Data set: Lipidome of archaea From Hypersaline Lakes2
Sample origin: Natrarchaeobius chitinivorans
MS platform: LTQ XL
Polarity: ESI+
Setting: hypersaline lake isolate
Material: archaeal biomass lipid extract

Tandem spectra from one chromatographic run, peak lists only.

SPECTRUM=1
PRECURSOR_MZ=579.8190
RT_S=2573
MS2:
385.962 ... 0.05
459.084 ... 0.20
561.135 ... 0.04
562.513 ... 0.04
570.922 ... 1.00
571.523 ... 0.41
572.159 ... 0.12

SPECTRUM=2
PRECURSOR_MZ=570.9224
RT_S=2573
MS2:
177.133 ... 0.13
221.190 ... 0.27
229.786 ... 0.18
243.190 ... 0.12
251.756 ... 0.24
265.261 ... 0.19
295.940 ... 0.12
309.160 ... 0.09
313.347 ... 0.15
319.768 ... 0.15
341.778 ... 0.36
353.330 ... 0.08
357.289 ... 0.17
363.920 ... 0.31
385.825 ... 0.10
397.150 ... 0.04
415.027 ... 0.05
419.464 ... 0.06
428.273 ... 0.04
450.543 ... 0.42
458.896 ... 1.00
459.513 ... 0.25
505.139 ... 0.05
527.119 ... 0.38
547.533 ... 0.07
549.150 ... 0.24

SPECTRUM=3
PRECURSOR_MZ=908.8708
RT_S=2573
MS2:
260.289 ... 0.11
363.140 ... 0.06
373.419 ... 0.06
472.356 ... 0.10
603.527 ... 0.11
607.617 ... 0.05
629.557 ... 0.09
635.419 ... 0.17
636.443 ... 0.05
819.525 ... 0.07
820.143 ... 0.07
830.650 ... 0.06
855.187 ... 1.00
855.815 ... 0.93
864.592 ... 0.12
888.654 ... 0.07
889.763 ... 0.04
890.894 ... 0.45
891.635 ... 0.15
906.824 ... 0.05

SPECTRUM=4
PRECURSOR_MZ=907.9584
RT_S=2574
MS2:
260.295 ... 0.05
363.093 ... 0.11
407.472 ... 0.05
603.552 ... 0.18
605.914 ... 0.05
607.661 ... 0.19
625.863 ... 0.05
629.460 ... 0.23
631.472 ... 0.06
634.855 ... 0.05
635.609 ... 0.16
770.097 ... 0.04
770.906 ... 0.07
810.812 ... 0.05
819.580 ... 0.09
847.567 ... 0.04
854.954 ... 1.00
855.649 ... 0.58
861.926 ... 0.07
864.799 ... 0.07
872.437 ... 0.05
873.729 ... 0.07
887.791 ... 0.13
888.696 ... 0.09
889.770 ... 0.08
890.828 ... 0.31
897.085 ... 0.06
905.700 ... 0.15

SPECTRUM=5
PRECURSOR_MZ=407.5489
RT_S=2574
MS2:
361.396 ... 1.00
362.447 ... 0.15
389.234 ... 0.07

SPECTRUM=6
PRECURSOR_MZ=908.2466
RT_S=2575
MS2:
260.206 ... 0.05
363.035 ... 0.06
373.309 ... 0.04
603.429 ... 0.09
629.458 ... 0.11
635.484 ... 0.10
770.887 ... 0.05
855.323 ... 1.00
864.708 ... 0.04
887.746 ... 0.05
890.871 ... 0.22
905.915 ... 0.06

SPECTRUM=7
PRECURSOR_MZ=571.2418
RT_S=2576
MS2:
177.194 ... 0.08
199.192 ... 0.05
221.229 ... 0.18
229.807 ... 0.16
243.288 ... 0.07
251.747 ... 0.20
265.154 ... 0.07
309.129 ... 0.04
313.319 ... 0.12
317.746 ... 0.04
319.912 ... 0.16
341.897 ... 0.28
357.269 ... 0.13
363.780 ... 0.18
364.400 ... 0.05
385.936 ... 0.17
407.759 ... 0.10
419.516 ... 0.04
450.739 ... 0.29
459.006 ... 1.00
527.236 ... 0.16
548.800 ... 0.09

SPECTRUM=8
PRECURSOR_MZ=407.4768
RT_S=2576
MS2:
360.395 ... 1.00

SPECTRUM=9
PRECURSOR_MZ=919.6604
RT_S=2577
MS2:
249.085 ... 0.17
621.489 ... 0.39
622.520 ... 0.10
641.509 ... 0.06
642.479 ... 0.07
669.467 ... 0.07
830.750 ... 0.29
838.682 ... 0.11
839.728 ... 0.05
866.136 ... 0.17
867.570 ... 0.05
872.108 ... 0.05
874.012 ... 0.04
874.813 ... 0.04
881.666 ... 0.08
885.832 ... 0.16
899.091 ... 0.12
899.697 ... 1.00
900.702 ... 0.45
901.626 ... 0.20
902.682 ... 0.06
903.735 ... 0.04
917.330 ... 0.05

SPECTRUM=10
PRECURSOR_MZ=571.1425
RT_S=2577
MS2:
177.133 ... 0.11
199.189 ... 0.07
243.037 ... 0.07
251.790 ... 0.16
273.716 ... 0.12
295.806 ... 0.12
313.303 ... 0.12
319.862 ... 0.09
341.884 ... 0.28
357.216 ... 0.15
363.858 ... 0.17
385.907 ... 0.09
414.909 ... 0.05
428.509 ... 0.05
436.867 ... 0.09
451.890 ... 0.04
459.006 ... 1.00
460.101 ... 0.08
527.068 ... 0.12
527.738 ... 0.04
547.540 ... 0.06
548.934 ... 0.11
549.709 ... 0.06
562.729 ... 0.07

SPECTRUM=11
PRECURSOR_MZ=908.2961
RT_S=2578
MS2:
260.104 ... 0.06
363.154 ... 0.12
603.455 ... 0.08
607.786 ... 0.08
629.376 ... 0.19
630.386 ... 0.05
635.247 ... 0.19
636.278 ... 0.06
770.961 ... 0.04
787.760 ... 0.08
796.056 ... 0.04
819.551 ... 0.11
838.626 ... 0.06
845.552 ... 0.06
854.991 ... 1.00
855.680 ... 0.67
856.648 ... 0.08
864.512 ... 0.09
887.760 ... 0.05
888.583 ... 0.04
889.302 ... 0.08
890.691 ... 0.32
891.591 ... 0.11
905.853 ... 0.11

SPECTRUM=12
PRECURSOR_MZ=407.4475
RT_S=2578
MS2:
360.369 ... 1.00
361.363 ... 0.24

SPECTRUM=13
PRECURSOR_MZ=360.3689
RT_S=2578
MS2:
210.097 ... 0.17
275.347 ... 0.37
323.977 ... 0.27
332.708 ... 0.34
343.099 ... 1.00

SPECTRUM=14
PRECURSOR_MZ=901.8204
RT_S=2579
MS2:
249.115 ... 0.20
603.349 ... 0.04
855.121 ... 0.13
855.792 ... 0.14
869.689 ... 0.46
870.669 ... 0.18
883.632 ... 1.00
884.622 ... 0.47

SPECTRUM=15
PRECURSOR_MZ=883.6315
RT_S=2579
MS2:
216.888 ... 0.05
231.084 ... 0.19
249.027 ... 1.00
250.151 ... 0.06
319.373 ... 0.08
338.666 ... 0.06
355.425 ... 0.07
357.324 ... 0.12
449.535 ... 0.07
529.394 ... 0.88
530.414 ... 0.20
571.595 ... 0.06
585.515 ... 0.45
586.528 ... 0.07
603.467 ... 0.25
653.623 ... 0.05
846.710 ... 0.04

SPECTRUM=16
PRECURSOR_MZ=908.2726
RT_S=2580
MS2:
363.216 ... 0.09
603.263 ... 0.11
604.606 ... 0.04
605.728 ... 0.07
607.731 ... 0.09
629.402 ... 0.13
635.371 ... 0.14
636.500 ... 0.04
770.990 ... 0.07
820.033 ... 0.13
845.922 ... 0.05
855.112 ... 1.00
855.816 ... 0.49
864.626 ... 0.09
873.597 ... 0.04
887.703 ... 0.09
888.962 ... 0.09
889.937 ... 0.06
890.599 ... 0.19
891.220 ... 0.31
892.347 ... 0.05
899.610 ... 0.04
905.843 ... 0.09

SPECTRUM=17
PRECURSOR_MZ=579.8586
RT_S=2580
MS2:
386.070 ... 0.05
458.856 ... 0.12
527.065 ... 0.04
561.178 ... 0.10
570.976 ... 1.00
571.652 ... 0.57

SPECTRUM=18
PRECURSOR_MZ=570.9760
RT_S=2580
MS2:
177.145 ... 0.18
199.204 ... 0.06
221.201 ... 0.23
243.217 ... 0.09
251.734 ... 0.26
265.259 ... 0.13
273.834 ... 0.14
309.313 ... 0.09
313.322 ... 0.13
319.936 ... 0.14
341.842 ... 0.37
353.222 ... 0.05
357.240 ... 0.18
363.666 ... 0.14
364.419 ... 0.07
385.714 ... 0.12
407.855 ... 0.05
415.089 ... 0.05
419.664 ... 0.05
436.760 ... 0.07
450.411 ... 0.49
451.522 ... 0.05
458.814 ... 1.00
526.974 ... 0.22
527.807 ... 0.07
547.401 ... 0.05
549.106 ... 0.30
562.457 ... 0.05

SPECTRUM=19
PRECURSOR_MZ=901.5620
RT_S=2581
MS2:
249.168 ... 0.18
603.527 ... 0.05
855.360 ... 0.25
856.087 ... 0.05
869.657 ... 0.42
870.632 ... 0.17
883.607 ... 1.00
884.665 ... 0.35

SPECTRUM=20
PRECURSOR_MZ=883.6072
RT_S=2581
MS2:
217.134 ... 0.09
231.135 ... 0.19
248.980 ... 1.00
337.414 ... 0.35
357.382 ... 0.09
435.475 ... 0.05
449.313 ... 0.12
529.314 ... 0.69
530.264 ... 0.09
585.448 ... 0.44
586.597 ... 0.18
603.415 ... 0.25
845.861 ... 0.05
846.983 ... 0.07
867.589 ... 0.06

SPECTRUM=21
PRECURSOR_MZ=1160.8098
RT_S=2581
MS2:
264.279 ... 0.24
266.127 ... 0.43
282.188 ... 0.10
284.270 ... 1.00
362.323 ... 0.05
392.266 ... 0.11
410.354 ... 0.20
877.691 ... 0.14
878.797 ... 0.06
945.788 ... 0.26
946.919 ... 0.21
947.803 ... 0.05
1140.894 ... 0.04
1142.164 ... 0.06
1143.053 ... 0.11
1144.045 ... 0.07

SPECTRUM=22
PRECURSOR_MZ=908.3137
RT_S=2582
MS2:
260.240 ... 0.04
363.157 ... 0.06
603.628 ... 0.05
629.501 ... 0.13
635.491 ... 0.20
855.326 ... 1.00
856.248 ... 0.08
864.640 ... 0.07
888.875 ... 0.04
889.669 ... 0.05
890.735 ... 0.23
891.784 ... 0.04
905.827 ... 0.06

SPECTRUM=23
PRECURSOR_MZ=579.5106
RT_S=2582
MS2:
342.020 ... 0.06
363.834 ... 0.05
385.803 ... 0.05
407.854 ... 0.05
458.867 ... 0.18
459.546 ... 0.14
527.110 ... 0.05
561.245 ... 0.10
562.402 ... 0.04
570.397 ... 0.08
571.040 ... 1.00
571.684 ... 0.50

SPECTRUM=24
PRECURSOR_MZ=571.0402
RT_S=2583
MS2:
177.221 ... 0.18
221.272 ... 0.16
229.822 ... 0.27
251.734 ... 0.32
265.234 ... 0.12
273.735 ... 0.26
295.872 ... 0.07
309.309 ... 0.10
317.797 ... 0.11
319.953 ... 0.16
342.029 ... 0.37
357.274 ... 0.16
363.370 ... 0.08
364.005 ... 0.21
385.900 ... 0.20
406.435 ... 0.07
407.936 ... 0.05
419.479 ... 0.09
450.309 ... 0.35
451.026 ... 0.07
458.787 ... 1.00
459.504 ... 0.40
526.951 ... 0.09
548.934 ... 0.19
549.572 ... 0.08
560.942 ... 0.05
562.535 ... 0.06
564.665 ... 0.06

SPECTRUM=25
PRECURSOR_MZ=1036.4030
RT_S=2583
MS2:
309.157 ... 0.06
515.403 ... 0.09
628.490 ... 0.09
727.538 ... 0.07
877.916 ... 0.05
878.794 ... 0.13
879.814 ... 1.00
880.782 ... 0.19
882.018 ... 0.06
922.348 ... 0.08
941.709 ... 0.68
942.857 ... 0.13
947.119 ... 0.45
947.878 ... 0.37
967.740 ... 0.66
968.879 ... 0.34
982.328 ... 0.06
982.973 ... 0.94
983.702 ... 0.09
1011.406 ... 0.07
1013.596 ... 0.10
1015.822 ... 0.74
1016.846 ... 0.26
1017.901 ... 0.13
1018.743 ... 0.13
1019.820 ... 0.05
1033.749 ... 0.10
1034.598 ... 0.05

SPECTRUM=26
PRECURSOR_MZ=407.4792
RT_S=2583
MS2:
360.360 ... 1.00
361.418 ... 0.26

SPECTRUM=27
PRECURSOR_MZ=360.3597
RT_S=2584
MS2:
315.150 ... 0.20
343.197 ... 1.00
345.293 ... 0.25

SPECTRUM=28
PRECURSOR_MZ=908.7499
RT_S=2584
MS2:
603.407 ... 0.06
607.697 ... 0.05
629.451 ... 0.07
630.418 ... 0.05
635.461 ... 0.11
636.338 ... 0.04
820.101 ... 0.05
855.311 ... 1.00
856.142 ... 0.07
864.546 ... 0.04
889.970 ... 0.05
890.957 ... 0.25
891.763 ... 0.04
906.776 ... 0.04

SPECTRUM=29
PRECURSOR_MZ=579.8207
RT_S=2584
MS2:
341.935 ... 0.05
385.963 ... 0.04
459.046 ... 0.18
561.143 ... 0.10
563.211 ... 0.04
570.954 ... 1.00
571.783 ... 0.50

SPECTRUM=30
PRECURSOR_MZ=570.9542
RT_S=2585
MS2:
133.106 ... 0.14
177.166 ... 0.14
199.186 ... 0.09
221.169 ... 0.23
229.739 ... 0.24
265.227 ... 0.06
269.324 ... 0.05
273.758 ... 0.10
295.788 ... 0.07
319.703 ... 0.10
341.774 ... 0.23
353.245 ... 0.08
357.318 ... 0.11
363.719 ... 0.14
386.003 ... 0.09
441.842 ... 0.05
450.485 ... 0.27
458.962 ... 1.00
460.118 ... 0.06
526.887 ... 0.09
547.406 ... 0.06
549.205 ... 0.17
562.285 ... 0.04
